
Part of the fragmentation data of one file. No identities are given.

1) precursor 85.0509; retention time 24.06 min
strong (>30%): 85.051
weak (<5%): 57.045 58.040
